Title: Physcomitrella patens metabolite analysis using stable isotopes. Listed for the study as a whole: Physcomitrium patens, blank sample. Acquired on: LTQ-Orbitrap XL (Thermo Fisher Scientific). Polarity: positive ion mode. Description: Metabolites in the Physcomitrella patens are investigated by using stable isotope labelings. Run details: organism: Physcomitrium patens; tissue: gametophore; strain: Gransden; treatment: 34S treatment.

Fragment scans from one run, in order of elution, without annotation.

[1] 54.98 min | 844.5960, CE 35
{"ions": [[327.3357, 0.728], [333.1273, 1.000], [335.2252, 0.273], [360.8136, 0.251], [361.7184, 0.394], [526.6914, 0.582], [527.4967, 0.329], [528.4386, 0.929], [599.8052, 0.328], [620.3531, 0.310], [638.3726, 0.565], [647.5732, 0.213], [665.8489, 0.226], [666.6816, 0.425], [727.5198, 0.260], [782.5632, 0.294], [808.6471, 0.371], [827.5687, 0.263]]}

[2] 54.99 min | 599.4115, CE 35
{"ions": [[207.2610, 0.033], [209.1892, 0.035], [221.1098, 0.196], [233.2160, 0.035], [247.2079, 0.041], [275.3177, 0.033], [281.1803, 0.071], [299.3205, 0.062], [364.2906, 0.045], [365.3516, 0.034], [373.3382, 0.042], [377.2374, 0.053], [391.2654, 0.075], [441.3370, 0.066], [489.3865, 0.057], [507.3214, 1.000], [563.3593, 0.116], [581.3831, 0.522]]}

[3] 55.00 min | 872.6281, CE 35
{"ions": [[267.3243, 0.039], [269.3382, 0.184], [271.2637, 0.035], [283.1753, 0.026], [287.3167, 0.157], [359.3419, 0.040], [361.3007, 1.000], [362.3185, 0.128], [363.4183, 0.101], [489.4013, 0.026], [523.2231, 0.030], [573.4965, 0.082], [574.4681, 0.032], [647.4261, 0.120], [648.6467, 0.027], [665.4345, 0.556], [666.4668, 0.147], [809.4361, 0.024]]}

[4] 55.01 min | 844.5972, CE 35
{"ions": [[267.1530, 0.191], [327.2020, 0.436], [333.3104, 0.592], [335.3553, 0.207], [359.4334, 0.218], [361.3093, 0.694], [487.2489, 0.202], [527.2770, 1.000], [553.5526, 0.305], [637.4598, 0.572], [647.4371, 0.249], [665.4077, 0.597], [772.2388, 0.286], [784.3384, 0.375], [785.2729, 0.242], [798.0081, 0.171], [809.3685, 0.542], [826.2791, 0.266]]}

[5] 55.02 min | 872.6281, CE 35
{"ions": [[259.3087, 0.023], [267.2354, 0.038], [269.2549, 0.156], [285.3084, 0.060], [287.2209, 0.174], [289.3515, 0.026], [359.2286, 0.039], [361.2850, 1.000], [362.2841, 0.071], [363.3350, 0.085], [523.2861, 0.037], [555.4662, 0.050], [573.5301, 0.073], [581.5427, 0.028], [647.4573, 0.134], [665.4451, 0.650], [666.5510, 0.075], [809.2337, 0.036]]}

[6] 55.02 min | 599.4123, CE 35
{"ions": [[207.2014, 0.034], [209.1997, 0.058], [221.2743, 0.201], [233.2425, 0.038], [247.2876, 0.041], [281.3009, 0.052], [299.2596, 0.052], [364.3800, 0.058], [365.3952, 0.040], [373.3751, 0.044], [391.3263, 0.069], [415.3252, 0.037], [441.3938, 0.070], [489.2869, 0.049], [493.3624, 0.040], [507.3401, 1.000], [563.4597, 0.086], [581.3942, 0.512]]}

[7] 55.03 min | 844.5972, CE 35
{"ions": [[267.2326, 0.261], [286.3248, 0.175], [328.3566, 0.326], [335.3865, 0.247], [348.3368, 0.253], [361.3545, 0.473], [431.4476, 0.175], [527.0526, 0.394], [528.0030, 0.427], [539.3576, 0.217], [540.4971, 0.181], [546.6345, 0.232], [601.5367, 0.145], [637.1921, 0.614], [638.6054, 1.000], [785.6742, 0.209], [810.3632, 0.800], [827.4399, 0.228]]}

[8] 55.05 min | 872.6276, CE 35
{"ions": [[269.3061, 0.160], [270.2206, 0.027], [285.1512, 0.063], [287.2394, 0.138], [337.4164, 0.023], [359.3857, 0.048], [361.2592, 1.000], [362.3228, 0.113], [363.3282, 0.103], [523.4931, 0.041], [555.4724, 0.050], [573.4656, 0.082], [581.5482, 0.025], [647.5152, 0.115], [648.6243, 0.030], [665.4531, 0.573], [666.5711, 0.173], [809.5073, 0.020]]}

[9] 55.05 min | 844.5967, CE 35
{"ions": [[241.1616, 0.192], [267.1971, 0.185], [327.2233, 0.359], [335.2937, 0.425], [361.3278, 1.000], [401.3441, 0.327], [447.3033, 0.164], [527.4243, 0.559], [545.4197, 0.194], [619.5189, 0.220], [637.5926, 0.804], [665.4662, 0.408], [798.5423, 0.203], [799.5656, 0.314], [808.8646, 0.385], [809.5207, 0.246], [811.5268, 0.164], [825.7947, 0.164]]}

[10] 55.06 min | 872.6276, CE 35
{"ions": [[259.2683, 0.024], [269.3207, 0.149], [285.3506, 0.063], [287.2923, 0.135], [359.3764, 0.054], [361.2215, 1.000], [362.2755, 0.080], [363.3412, 0.089], [379.2584, 0.033], [523.3200, 0.039], [553.4938, 0.023], [555.5331, 0.050], [573.5097, 0.091], [581.5107, 0.029], [647.5117, 0.127], [665.4445, 0.642], [666.5065, 0.072], [809.2495, 0.025]]}

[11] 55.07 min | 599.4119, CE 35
{"ions": [[221.1754, 0.149], [233.2392, 0.032], [235.2421, 0.026], [281.1524, 0.053], [299.1953, 0.049], [364.3126, 0.043], [365.3380, 0.035], [373.2720, 0.030], [377.2474, 0.059], [391.4160, 0.050], [415.3162, 0.039], [441.2854, 0.063], [489.4134, 0.058], [493.4500, 0.036], [507.3820, 1.000], [563.3944, 0.081], [580.8063, 0.035], [581.4248, 0.405]]}

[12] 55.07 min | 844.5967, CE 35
{"ions": [[324.4048, 0.208], [327.1508, 0.346], [334.2469, 0.133], [335.2209, 0.149], [336.3429, 0.162], [359.2631, 0.154], [361.4155, 0.282], [363.6956, 0.130], [416.2411, 0.182], [527.4219, 0.629], [528.4400, 0.175], [619.8177, 0.172], [638.0920, 1.000], [666.4330, 0.223], [746.6432, 0.136], [785.3274, 0.265], [786.4432, 0.272], [800.4453, 0.130]]}

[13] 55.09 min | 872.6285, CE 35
{"ions": [[267.3064, 0.050], [269.2578, 0.160], [285.3292, 0.063], [287.2319, 0.140], [359.4190, 0.057], [361.3079, 1.000], [362.3182, 0.179], [363.3762, 0.116], [379.4495, 0.031], [457.4325, 0.024], [523.1989, 0.024], [555.4791, 0.075], [573.3815, 0.061], [574.6611, 0.031], [647.4301, 0.118], [648.5573, 0.044], [665.4802, 0.605], [666.5447, 0.147]]}

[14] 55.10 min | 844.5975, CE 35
{"ions": [[241.0534, 0.113], [269.1678, 0.127], [327.3131, 0.235], [333.3521, 0.520], [335.3805, 0.526], [361.3088, 0.511], [369.3773, 0.119], [379.4116, 0.114], [401.2628, 0.126], [523.3618, 0.151], [527.4214, 0.526], [619.5084, 0.342], [637.5604, 1.000], [784.4203, 0.172], [798.3761, 0.112], [799.1187, 0.139], [808.7358, 0.105], [827.0583, 0.235]]}

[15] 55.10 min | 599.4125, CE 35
{"ions": [[207.1665, 0.032], [209.1789, 0.042], [221.1136, 0.158], [233.1735, 0.034], [281.2197, 0.052], [299.3281, 0.040], [364.3083, 0.044], [365.3693, 0.033], [373.3560, 0.028], [377.2900, 0.053], [391.2671, 0.049], [415.3077, 0.031], [441.3341, 0.059], [489.3871, 0.042], [493.4608, 0.038], [507.4286, 1.000], [563.4353, 0.083], [581.4110, 0.413]]}

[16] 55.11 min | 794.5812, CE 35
{"ions": [[309.3154, 0.083], [335.3470, 0.154], [337.3784, 0.021], [477.4611, 0.031], [489.4716, 0.024], [495.4926, 0.061], [503.4673, 0.022], [569.4257, 0.290], [587.4335, 1.000], [731.3060, 0.024]]}

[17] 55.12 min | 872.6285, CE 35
{"ions": [[267.2731, 0.041], [269.3202, 0.197], [271.3152, 0.045], [285.3360, 0.040], [287.2469, 0.157], [359.3656, 0.049], [361.2982, 1.000], [362.3173, 0.193], [363.2397, 0.138], [365.3409, 0.028], [523.1320, 0.027], [555.6043, 0.044], [573.5291, 0.094], [581.5840, 0.035], [647.4874, 0.164], [648.3545, 0.046], [665.4440, 0.749], [666.5811, 0.176]]}

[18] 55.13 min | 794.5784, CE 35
{"ions": [[309.2946, 0.103], [335.3319, 0.171], [336.3460, 0.034], [337.3271, 0.040], [475.4715, 0.021], [477.2803, 0.032], [495.4016, 0.047], [569.4617, 0.284], [570.4760, 0.073], [587.4828, 1.000], [588.5760, 0.221], [615.5201, 0.133]]}

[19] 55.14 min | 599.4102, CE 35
{"ions": [[209.2426, 0.042], [221.1384, 0.148], [233.2694, 0.031], [237.2057, 0.026], [281.3063, 0.048], [299.3317, 0.034], [364.4004, 0.033], [371.2629, 0.027], [373.4080, 0.033], [377.1685, 0.041], [391.3784, 0.046], [415.5009, 0.029], [441.3884, 0.071], [489.2858, 0.036], [493.2631, 0.040], [507.3231, 1.000], [563.4823, 0.077], [581.4284, 0.403]]}

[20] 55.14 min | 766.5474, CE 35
{"ions": [[309.2590, 0.046], [335.3208, 0.053], [477.5682, 0.021], [484.6769, 0.025], [500.4706, 0.034], [569.4293, 0.184], [586.8521, 0.049], [587.4818, 1.000], [657.2592, 0.020], [685.4385, 0.037], [703.5187, 0.058], [721.0759, 0.034], [731.4026, 0.064], [747.9868, 0.045], [748.9412, 0.062]]}

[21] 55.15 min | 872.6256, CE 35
{"ions": [[269.2490, 0.126], [271.2544, 0.045], [287.2136, 0.162], [359.3234, 0.048], [361.2615, 1.000], [363.3742, 0.091], [461.4702, 0.025], [489.3671, 0.032], [515.4701, 0.026], [523.3133, 0.042], [553.3814, 0.028], [555.4545, 0.058], [567.6120, 0.028], [573.5281, 0.075], [647.4459, 0.120], [664.9445, 0.052], [665.6127, 0.624], [809.4657, 0.024]]}

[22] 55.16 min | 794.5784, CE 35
{"ions": [[309.3531, 0.073], [310.2743, 0.050], [333.3121, 0.021], [335.3218, 0.100], [336.2999, 0.112], [337.4144, 0.024], [338.3846, 0.020], [478.4891, 0.033], [495.7054, 0.022], [496.5790, 0.068], [569.4918, 0.072], [570.5676, 0.276], [587.4091, 0.240], [588.4295, 1.000]]}

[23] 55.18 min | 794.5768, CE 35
{"ions": [[309.2940, 0.100], [333.2477, 0.025], [335.3101, 0.180], [336.2849, 0.026], [337.3181, 0.040], [477.3748, 0.031], [489.3945, 0.028], [495.4072, 0.059], [496.4695, 0.020], [503.4929, 0.024], [569.4875, 0.297], [570.4597, 0.087], [587.4857, 1.000], [588.5184, 0.225], [615.6185, 0.061]]}

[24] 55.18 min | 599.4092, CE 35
{"ions": [[207.2339, 0.031], [209.2229, 0.032], [221.2003, 0.165], [233.2648, 0.036], [261.2296, 0.029], [281.1660, 0.047], [299.2471, 0.051], [359.3945, 0.039], [364.3522, 0.036], [377.2752, 0.043], [391.2430, 0.049], [415.2854, 0.033], [441.3433, 0.086], [489.5109, 0.028], [493.4777, 0.040], [507.3226, 1.000], [563.4761, 0.081], [581.3891, 0.379]]}

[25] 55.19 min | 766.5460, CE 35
{"ions": [[309.3768, 0.036], [335.4055, 0.047], [484.4742, 0.024], [502.5771, 0.025], [569.5689, 0.192], [587.5377, 1.000], [685.4252, 0.038], [703.6122, 0.028], [721.2017, 0.037], [731.1501, 0.067], [747.9696, 0.025], [748.6500, 0.043], [749.5435, 0.026]]}

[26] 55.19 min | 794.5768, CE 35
{"ions": [[309.2383, 0.079], [310.3511, 0.057], [333.3873, 0.022], [335.1570, 0.125], [336.3443, 0.076], [495.4699, 0.033], [496.5136, 0.068], [569.5999, 0.120], [570.5651, 0.320], [587.6097, 0.427], [588.5811, 1.000], [732.2990, 0.020]]}

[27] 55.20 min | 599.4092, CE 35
{"ions": [[207.2005, 0.063], [209.2639, 0.059], [221.1221, 0.205], [222.2223, 0.067], [233.2432, 0.060], [281.1410, 0.063], [359.2069, 0.062], [364.4200, 0.069], [378.3394, 0.056], [391.3635, 0.075], [441.3147, 0.068], [442.4474, 0.071], [507.3536, 0.768], [508.3829, 1.000], [563.3727, 0.093], [564.4214, 0.139], [581.4304, 0.582], [582.4177, 0.651]]}

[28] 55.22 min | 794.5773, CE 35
{"ions": [[309.3068, 0.111], [311.2496, 0.023], [335.2570, 0.157], [336.2775, 0.029], [337.4157, 0.036], [475.5554, 0.025], [477.4332, 0.026], [489.4301, 0.027], [495.4446, 0.046], [503.3539, 0.023], [569.4085, 0.259], [570.4284, 0.070], [587.4529, 1.000], [588.4598, 0.220], [615.4373, 0.045]]}

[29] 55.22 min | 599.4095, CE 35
{"ions": [[221.1382, 0.117], [223.1183, 0.026], [233.2497, 0.034], [247.1945, 0.028], [281.1901, 0.041], [287.2420, 0.026], [299.1829, 0.029], [364.2203, 0.040], [373.2173, 0.026], [377.3455, 0.052], [391.2155, 0.052], [415.2614, 0.037], [441.3148, 0.051], [489.3854, 0.041], [493.3410, 0.039], [507.3857, 1.000], [563.4742, 0.073], [581.4006, 0.383]]}

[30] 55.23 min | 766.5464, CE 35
{"ions": [[484.5891, 0.024], [489.6737, 0.025], [502.5264, 0.030], [569.5129, 0.108], [587.4534, 1.000], [703.3903, 0.055], [731.3297, 0.025], [748.1676, 0.030], [748.9714, 0.021]]}

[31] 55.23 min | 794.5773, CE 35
{"ions": [[309.2474, 0.068], [310.2155, 0.043], [311.3820, 0.025], [335.3175, 0.115], [336.3365, 0.071], [337.3620, 0.021], [478.5472, 0.022], [490.5078, 0.020], [496.4720, 0.042], [569.3574, 0.080], [570.5340, 0.291], [587.4042, 0.278], [588.4462, 1.000]]}

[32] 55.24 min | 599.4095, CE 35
{"ions": [[209.2306, 0.051], [221.1870, 0.179], [222.2584, 0.058], [352.3879, 0.060], [364.2856, 0.051], [365.3186, 0.076], [377.3077, 0.059], [378.3265, 0.051], [392.4116, 0.050], [441.2624, 0.056], [442.3153, 0.072], [507.3696, 0.636], [508.3240, 1.000], [520.3875, 0.090], [563.3907, 0.064], [564.3787, 0.084], [581.4029, 0.340], [582.4360, 0.572]]}

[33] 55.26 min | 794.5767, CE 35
{"ions": [[309.2881, 0.106], [333.3094, 0.021], [335.3240, 0.146], [336.3272, 0.024], [337.3571, 0.029], [477.4749, 0.027], [489.4437, 0.023], [495.4713, 0.050], [569.4282, 0.296], [570.4714, 0.077], [587.4413, 1.000], [588.5121, 0.254]]}

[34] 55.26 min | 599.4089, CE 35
{"ions": [[207.0580, 0.035], [209.2589, 0.046], [221.1022, 0.129], [233.1996, 0.035], [237.1441, 0.029], [281.2891, 0.045], [299.2812, 0.034], [359.2253, 0.032], [364.3056, 0.050], [377.3337, 0.049], [391.3914, 0.044], [415.3984, 0.031], [441.3357, 0.072], [489.3101, 0.028], [493.3807, 0.042], [507.3412, 1.000], [563.4843, 0.078], [581.4134, 0.385]]}

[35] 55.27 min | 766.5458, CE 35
{"ions": [[335.2621, 0.051], [482.5374, 0.025], [569.5378, 0.148], [587.4280, 1.000], [685.3772, 0.027], [703.2347, 0.038], [731.4229, 0.080], [748.0453, 0.036], [748.8474, 0.021]]}

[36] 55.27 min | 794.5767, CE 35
{"ions": [[309.3044, 0.080], [310.3043, 0.052], [335.3048, 0.139], [336.2554, 0.103], [337.2996, 0.027], [338.2468, 0.021], [478.4957, 0.026], [490.4051, 0.025], [495.4504, 0.028], [496.4568, 0.051], [569.3764, 0.069], [570.5126, 0.320], [587.5973, 0.377], [588.4811, 1.000]]}

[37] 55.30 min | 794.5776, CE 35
{"ions": [[309.3094, 0.094], [311.3066, 0.024], [335.2668, 0.152], [336.3349, 0.024], [337.2729, 0.036], [477.5164, 0.028], [489.4638, 0.030], [495.4086, 0.049], [503.4026, 0.024], [513.5050, 0.020], [569.4363, 0.290], [570.4850, 0.084], [587.4531, 1.000], [588.4825, 0.256]]}

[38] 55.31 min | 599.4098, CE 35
{"ions": [[207.1108, 0.030], [209.1937, 0.032], [221.1647, 0.145], [223.2379, 0.031], [233.2023, 0.033], [281.2258, 0.036], [299.2291, 0.029], [364.2731, 0.033], [365.2421, 0.032], [373.3983, 0.037], [377.2765, 0.048], [391.4727, 0.040], [441.3837, 0.065], [489.3831, 0.032], [493.3174, 0.039], [507.3499, 1.000], [563.4201, 0.073], [581.4563, 0.391]]}

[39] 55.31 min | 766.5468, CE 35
{"ions": [[309.2612, 0.045], [335.3357, 0.058], [463.4725, 0.021], [569.4056, 0.166], [587.4896, 1.000], [685.4351, 0.026], [703.3484, 0.036], [731.4445, 0.054], [748.1241, 0.040], [749.2772, 0.032]]}

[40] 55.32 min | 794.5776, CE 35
{"ions": [[309.3475, 0.090], [310.3464, 0.028], [333.3301, 0.020], [335.2540, 0.106], [336.3044, 0.094], [337.3604, 0.036], [478.4976, 0.040], [490.4410, 0.022], [495.4666, 0.036], [504.4334, 0.036], [514.3705, 0.021], [569.3705, 0.111], [570.4476, 0.357], [587.5923, 0.412], [588.4881, 1.000]]}

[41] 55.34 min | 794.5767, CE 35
{"ions": [[309.2532, 0.103], [311.2971, 0.027], [335.2968, 0.160], [336.3842, 0.020], [337.3957, 0.039], [475.3484, 0.023], [477.3151, 0.034], [489.4848, 0.021], [495.4643, 0.051], [503.3806, 0.022], [513.4346, 0.020], [569.3837, 0.280], [570.4345, 0.087], [587.4308, 1.000], [588.4852, 0.230]]}

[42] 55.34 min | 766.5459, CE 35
{"ions": [[309.2681, 0.023], [335.3629, 0.056], [502.2449, 0.022], [569.4412, 0.119], [587.4978, 1.000], [684.9630, 0.023], [702.3196, 0.023], [703.3168, 0.030], [721.1020, 0.023], [731.2066, 0.059], [748.4904, 0.022], [749.2554, 0.026]]}

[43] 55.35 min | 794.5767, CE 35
{"ions": [[307.3270, 0.021], [309.2883, 0.070], [335.2493, 0.099], [336.3033, 0.075], [337.3510, 0.027], [478.3337, 0.026], [490.4598, 0.026], [495.7151, 0.034], [496.4924, 0.043], [569.3700, 0.066], [570.5540, 0.335], [587.5069, 0.257], [588.4713, 1.000], [732.2538, 0.022]]}

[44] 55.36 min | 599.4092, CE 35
{"ions": [[209.2486, 0.037], [221.1550, 0.139], [261.0207, 0.030], [281.2359, 0.045], [299.3377, 0.035], [359.2479, 0.030], [364.3295, 0.031], [365.3718, 0.033], [373.4081, 0.029], [377.1976, 0.052], [391.3651, 0.047], [415.3724, 0.033], [441.4269, 0.071], [489.4127, 0.043], [493.3253, 0.035], [507.4083, 1.000], [563.4633, 0.087], [581.3828, 0.412]]}

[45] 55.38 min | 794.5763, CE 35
{"ions": [[307.2401, 0.021], [309.2945, 0.081], [335.2633, 0.120], [336.3511, 0.025], [337.3697, 0.056], [475.4731, 0.023], [477.3885, 0.027], [489.4874, 0.023], [495.4277, 0.052], [569.4517, 0.259], [570.4955, 0.085], [587.4678, 1.000], [588.4794, 0.228]]}

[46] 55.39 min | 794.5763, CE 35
{"ions": [[309.2945, 0.082], [310.3487, 0.053], [335.3898, 0.094], [336.2818, 0.083], [337.3740, 0.050], [338.2675, 0.034], [478.4891, 0.040], [490.5397, 0.028], [496.5768, 0.077], [569.4247, 0.114], [570.4103, 0.332], [587.6302, 0.390], [588.4645, 1.000]]}

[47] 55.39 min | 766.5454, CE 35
{"ions": [[335.3747, 0.049], [337.3213, 0.038], [569.4158, 0.139], [587.4675, 1.000], [685.6603, 0.037], [702.6357, 0.027], [703.3250, 0.071], [720.8091, 0.029], [731.4119, 0.059], [747.9493, 0.034], [749.0930, 0.055]]}

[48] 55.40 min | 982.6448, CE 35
{"ions": [[337.2319, 0.445], [437.4865, 0.056], [445.2890, 0.063], [505.0721, 0.064], [529.5027, 0.091], [531.4817, 0.132], [622.8065, 0.055], [623.6409, 0.125], [641.4197, 1.000], [651.6347, 0.067], [657.8708, 0.150], [724.8929, 0.082], [736.2997, 0.064], [785.5671, 0.068], [803.1765, 0.076], [882.4363, 0.077], [900.8951, 0.066], [920.9468, 0.076]]}

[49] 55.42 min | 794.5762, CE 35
{"ions": [[307.3150, 0.045], [309.3216, 0.080], [335.2798, 0.104], [337.3003, 0.070], [477.4645, 0.039], [489.3861, 0.023], [495.4462, 0.057], [496.5025, 0.024], [569.4732, 0.250], [570.5205, 0.072], [587.4760, 1.000], [588.4278, 0.261]]}

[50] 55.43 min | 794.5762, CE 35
{"ions": [[309.3060, 0.067], [335.3319, 0.081], [336.3926, 0.065], [337.3085, 0.042], [338.3949, 0.026], [478.4929, 0.033], [496.5506, 0.041], [569.5347, 0.131], [570.5627, 0.297], [587.4609, 0.424], [588.4777, 1.000]]}

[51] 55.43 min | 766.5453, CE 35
{"ions": [[309.3543, 0.024], [335.3442, 0.042], [461.3226, 0.022], [482.5852, 0.052], [484.4313, 0.023], [500.3907, 0.032], [502.5135, 0.029], [569.3852, 0.197], [587.4545, 1.000], [685.5468, 0.053], [703.2888, 0.049], [721.2753, 0.051], [731.3183, 0.102], [747.9711, 0.022], [748.8724, 0.038]]}

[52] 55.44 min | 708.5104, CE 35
{"ions": [[607.2888, 0.098], [663.2691, 1.000]]}

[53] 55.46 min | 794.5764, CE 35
{"ions": [[307.2323, 0.045], [309.2985, 0.060], [335.3098, 0.094], [337.2928, 0.080], [477.5070, 0.022], [495.4481, 0.046], [569.3817, 0.268], [570.5351, 0.091], [587.4374, 1.000], [588.4905, 0.247]]}

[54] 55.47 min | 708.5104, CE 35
{"ions": [[607.3160, 0.096], [663.3220, 1.000]]}

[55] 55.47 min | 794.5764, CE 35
{"ions": [[307.2121, 0.042], [308.2004, 0.026], [309.3150, 0.052], [335.2389, 0.070], [336.3179, 0.042], [337.3508, 0.061], [338.2776, 0.050], [478.3098, 0.021], [495.3093, 0.026], [496.3972, 0.035], [569.4964, 0.110], [570.6127, 0.280], [587.4268, 0.318], [588.5620, 1.000]]}

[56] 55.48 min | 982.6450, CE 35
{"ions": [[287.0876, 0.061], [327.3936, 0.085], [337.3523, 0.435], [365.4434, 0.062], [459.3538, 0.048], [501.4425, 0.074], [506.3463, 0.053], [561.3422, 0.044], [623.5738, 0.046], [641.4142, 1.000], [679.5593, 0.058], [703.5024, 0.049], [785.3372, 0.053], [800.4615, 0.065], [812.7571, 0.044], [883.7495, 0.061], [936.5256, 0.044], [938.8268, 0.054]]}

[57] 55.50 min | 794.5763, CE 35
{"ions": [[307.3206, 0.059], [309.2748, 0.056], [335.3354, 0.070], [337.3481, 0.106], [339.3665, 0.021], [477.5063, 0.026], [495.4551, 0.053], [513.5761, 0.026], [569.4350, 0.245], [570.4886, 0.078], [587.4456, 1.000], [588.5104, 0.246]]}

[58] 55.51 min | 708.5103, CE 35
{"ions": [[607.2711, 0.104], [663.3255, 1.000]]}

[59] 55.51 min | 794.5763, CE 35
{"ions": [[308.3673, 0.031], [309.3741, 0.033], [336.3241, 0.031], [337.3327, 0.096], [338.3652, 0.047], [478.4584, 0.033], [490.4575, 0.023], [495.4774, 0.033], [496.4376, 0.033], [569.3275, 0.086], [570.5223, 0.290], [587.4506, 0.295], [588.5956, 1.000], [732.4131, 0.026]]}

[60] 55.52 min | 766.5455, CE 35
{"ions": [[309.3225, 0.032], [471.3157, 0.020], [477.3616, 0.022], [482.5812, 0.046], [484.5175, 0.022], [500.5544, 0.030], [503.3759, 0.022], [569.5300, 0.198], [586.9708, 0.094], [587.6013, 1.000], [685.1069, 0.041], [703.5167, 0.041], [721.3460, 0.051], [731.3796, 0.124], [749.1796, 0.055]]}

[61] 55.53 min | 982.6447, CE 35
{"ions": [[311.3290, 0.118], [336.8323, 0.136], [339.3661, 0.162], [357.2372, 0.153], [545.4630, 0.114], [565.3822, 0.098], [596.5347, 0.133], [623.5466, 0.445], [629.4463, 0.103], [641.3319, 1.000], [641.9554, 0.127], [672.6802, 0.096], [749.4245, 0.198], [792.3379, 0.135], [803.4216, 0.199], [820.5017, 0.172], [837.2416, 0.253], [864.2970, 0.093]]}

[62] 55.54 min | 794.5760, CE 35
{"ions": [[307.2341, 0.063], [309.3276, 0.045], [335.2357, 0.055], [337.2844, 0.123], [475.5370, 0.026], [489.4309, 0.022], [495.4725, 0.051], [569.4185, 0.255], [570.5671, 0.063], [587.4711, 1.000], [588.4951, 0.254], [731.2565, 0.020]]}

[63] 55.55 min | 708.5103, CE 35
{"ions": [[607.2697, 0.100], [663.2881, 1.000]]}

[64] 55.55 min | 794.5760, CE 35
{"ions": [[307.3264, 0.045], [308.3250, 0.037], [309.2697, 0.030], [310.2982, 0.021], [335.3370, 0.049], [336.2703, 0.031], [337.3134, 0.083], [338.3919, 0.073], [478.4319, 0.034], [490.5078, 0.027], [495.4907, 0.030], [496.5410, 0.052], [514.4302, 0.030], [569.6066, 0.139], [570.4250, 0.249], [587.4092, 0.305], [588.4045, 1.000], [732.3016, 0.025]]}

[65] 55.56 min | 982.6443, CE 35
{"ions": [[335.4004, 0.066], [337.2895, 0.230], [354.1721, 0.059], [393.4308, 0.065], [451.7490, 0.051], [459.6868, 0.050], [487.4211, 0.077], [517.3073, 0.068], [537.0062, 0.080], [548.8782, 0.053], [623.1276, 0.062], [623.7528, 0.068], [636.6979, 0.060], [641.5192, 1.000], [723.7767, 0.055], [731.7134, 0.092], [785.2107, 0.195], [896.5704, 0.067]]}

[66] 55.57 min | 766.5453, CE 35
{"ions": [[307.3339, 0.030], [337.3485, 0.034], [484.5656, 0.027], [500.4542, 0.029], [502.6658, 0.027], [569.3997, 0.209], [587.3986, 1.000], [685.2335, 0.033], [702.4894, 0.029], [703.4139, 0.058], [720.3253, 0.025], [731.2791, 0.103]]}

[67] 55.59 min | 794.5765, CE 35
{"ions": [[307.3503, 0.083], [309.3097, 0.036], [335.2762, 0.045], [337.2884, 0.146], [338.3085, 0.028], [475.4420, 0.022], [489.4222, 0.024], [495.4498, 0.062], [503.3936, 0.022], [569.4299, 0.291], [570.5755, 0.059], [587.4433, 1.000], [588.5253, 0.245]]}

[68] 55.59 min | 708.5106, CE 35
{"ions": [[607.3097, 0.104], [663.2783, 1.000]]}

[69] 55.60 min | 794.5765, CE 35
{"ions": [[307.3046, 0.061], [309.3749, 0.024], [310.2927, 0.021], [336.3504, 0.032], [337.3546, 0.080], [338.2833, 0.084], [339.1211, 0.024], [490.3898, 0.027], [495.4523, 0.023], [569.6326, 0.103], [570.5598, 0.293], [587.5628, 0.394], [588.5067, 1.000]]}

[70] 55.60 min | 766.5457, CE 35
{"ions": [[307.2858, 0.024], [337.1893, 0.048], [484.4575, 0.034], [569.4707, 0.167], [587.4244, 1.000], [685.3316, 0.025], [702.2934, 0.027], [703.4512, 0.035], [721.2295, 0.038], [731.3264, 0.056], [747.8195, 0.022], [748.7643, 0.045]]}

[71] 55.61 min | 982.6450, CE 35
{"ions": [[336.8720, 0.285], [353.7602, 0.082], [463.3868, 0.059], [483.5681, 0.063], [550.5691, 0.072], [623.5040, 0.396], [625.6071, 0.115], [641.3694, 1.000], [670.6000, 0.064], [738.4447, 0.092], [764.1844, 0.116], [785.5219, 0.224], [806.7773, 0.152], [857.9187, 0.072], [870.2347, 0.146], [889.8081, 0.063], [891.4535, 0.133], [964.1194, 0.126]]}

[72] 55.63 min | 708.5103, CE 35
{"ions": [[607.3369, 0.091], [608.3367, 0.027], [663.3204, 1.000], [664.3481, 0.269]]}

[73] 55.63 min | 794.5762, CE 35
{"ions": [[307.2198, 0.080], [335.3116, 0.039], [337.2711, 0.139], [477.5476, 0.028], [489.5173, 0.028], [495.4777, 0.054], [503.5109, 0.022], [517.4874, 0.020], [569.3493, 0.311], [586.9033, 0.069], [587.5306, 1.000]]}

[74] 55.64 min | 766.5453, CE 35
{"ions": [[309.2608, 0.021], [337.2735, 0.034], [469.3829, 0.024], [482.4866, 0.025], [484.8146, 0.021], [569.5262, 0.137], [587.4897, 1.000], [685.2507, 0.038], [702.5835, 0.039], [703.6187, 0.069], [721.1815, 0.081], [731.2275, 0.055], [748.9240, 0.046]]}
